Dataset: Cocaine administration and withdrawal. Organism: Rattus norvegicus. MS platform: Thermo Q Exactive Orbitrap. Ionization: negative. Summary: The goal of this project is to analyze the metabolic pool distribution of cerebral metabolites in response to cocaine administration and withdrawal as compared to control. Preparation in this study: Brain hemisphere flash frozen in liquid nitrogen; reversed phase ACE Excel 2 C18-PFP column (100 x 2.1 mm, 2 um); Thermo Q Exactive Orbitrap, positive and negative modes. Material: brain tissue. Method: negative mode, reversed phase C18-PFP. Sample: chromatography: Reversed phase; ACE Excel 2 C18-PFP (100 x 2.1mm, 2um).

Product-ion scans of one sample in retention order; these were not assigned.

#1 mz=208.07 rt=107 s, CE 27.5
+++ (above 30% of base peak): [108.92]
++ (10-30%): [165.92 208.04]
+ (below 10%): [110.00]

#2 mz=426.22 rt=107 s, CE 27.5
+++ (above 30% of base peak): [134.95 290.01]
++ (10-30%): [230.06 158.02 384.16]
+ (below 10%): [217.92 347.07 176.00 291.02 136.03 208.04 283.10 408.24 382.28]

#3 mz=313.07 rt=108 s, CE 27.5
+++ (above 30% of base peak): [233.04]
++ (10-30%): [231.14 234.06]
+ (below 10%): [232.10 270.09]

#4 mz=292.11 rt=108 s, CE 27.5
+++ (above 30% of base peak): [202.01 244.11]
++ (10-30%): [130.07]
+ (below 10%): [232.05 160.95 274.11 172.10 101.00]

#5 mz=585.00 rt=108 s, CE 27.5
+++ (above 30% of base peak): [291.99]
++ (10-30%): [201.95]
+ (below 10%): [244.08]

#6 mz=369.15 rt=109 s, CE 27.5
+++ (above 30% of base peak): [352.14 199.09 201.98 242.95]
++ (10-30%): [261.04 181.08 249.04]
+ (below 10%): [279.11 271.18 351.49 169.08 341.13 296.17 211.06 325.02 309.14 217.10]

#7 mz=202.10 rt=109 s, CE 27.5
+++ (above 30% of base peak): [130.03]

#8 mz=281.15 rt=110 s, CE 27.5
+++ (above 30% of base peak): [134.88]
+ (below 10%): [249.00 135.97 262.93 191.03 201.08]

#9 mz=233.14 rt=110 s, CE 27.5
+++ (above 30% of base peak): [152.93]
+ (below 10%): [153.95 80.86 96.94]

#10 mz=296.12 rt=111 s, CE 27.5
+++ (above 30% of base peak): [149.96]
++ (10-30%): [206.05]
+ (below 10%): [164.06 132.92 151.07 263.99 190.95 278.10]

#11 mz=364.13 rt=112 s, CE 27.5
+++ (above 30% of base peak): [277.03]
+ (below 10%): [278.18]

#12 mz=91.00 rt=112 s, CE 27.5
+++ (above 30% of base peak): [90.89]
+ (below 10%): [70.91 59.01 88.94]

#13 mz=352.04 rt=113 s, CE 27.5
+++ (above 30% of base peak): [308.07]
+ (below 10%): [334.07]

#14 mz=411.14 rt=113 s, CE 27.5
+++ (above 30% of base peak): [127.91 134.03]
++ (10-30%): [281.76]
+ (below 10%): [392.08]

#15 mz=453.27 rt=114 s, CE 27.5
+++ (above 30% of base peak): [231.10]
++ (10-30%): [435.08 221.17 337.18]
+ (below 10%): [434.09 213.07 343.24 232.16 187.16]

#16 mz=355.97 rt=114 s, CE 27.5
+++ (above 30% of base peak): [193.99]
++ (10-30%): [312.14]
+ (below 10%): [284.03]

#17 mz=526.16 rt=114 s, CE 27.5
+++ (above 30% of base peak): [439.14]
++ (10-30%): [440.15 308.13]
+ (below 10%): [379.14]

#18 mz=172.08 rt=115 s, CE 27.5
+++ (above 30% of base peak): [154.06]
++ (10-30%): [171.93]

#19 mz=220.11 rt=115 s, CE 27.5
+++ (above 30% of base peak): [172.01 127.94]
++ (10-30%): [175.06 176.04]
+ (below 10%): [172.95 147.96 174.15 129.03]

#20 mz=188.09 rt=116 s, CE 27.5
+++ (above 30% of base peak): [143.92]
++ (10-30%): [115.97 188.02]
+ (below 10%): [99.97 126.02 170.09]

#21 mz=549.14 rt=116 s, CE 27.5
+++ (above 30% of base peak): [387.09 358.18 352.00 354.16 190.07]
++ (10-30%): [196.09 310.06 343.24 192.16]
+ (below 10%): [353.24 490.08 238.07 309.05 284.14 446.19 388.16]

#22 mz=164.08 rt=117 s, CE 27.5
+++ (above 30% of base peak): [147.18 164.00]

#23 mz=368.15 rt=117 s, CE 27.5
+++ (above 30% of base peak): [164.07 287.19]
++ (10-30%): [259.05 165.07]
+ (below 10%): [351.15 288.11 349.24 146.98 324.25 322.59 323.40 350.24 241.20 201.99]

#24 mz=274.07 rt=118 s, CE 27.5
+++ (above 30% of base peak): [194.05]
+ (below 10%): [192.07 194.99]

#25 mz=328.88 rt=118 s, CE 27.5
+++ (above 30% of base peak): [163.98]
+ (below 10%): [284.07]

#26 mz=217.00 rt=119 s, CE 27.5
+++ (above 30% of base peak): [136.96]
++ (10-30%): [80.86]
+ (below 10%): [217.04 138.01 79.94 96.97]

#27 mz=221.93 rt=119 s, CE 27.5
+++ (above 30% of base peak): [178.04]
+ (below 10%): [204.01]

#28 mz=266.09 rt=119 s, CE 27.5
+++ (above 30% of base peak): [133.98]

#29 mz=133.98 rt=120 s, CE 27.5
+++ (above 30% of base peak): [133.97]
+ (below 10%): [133.16]

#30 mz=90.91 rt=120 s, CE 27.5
+++ (above 30% of base peak): [90.89]
++ (10-30%): [70.89]
+ (below 10%): [59.06 89.05]
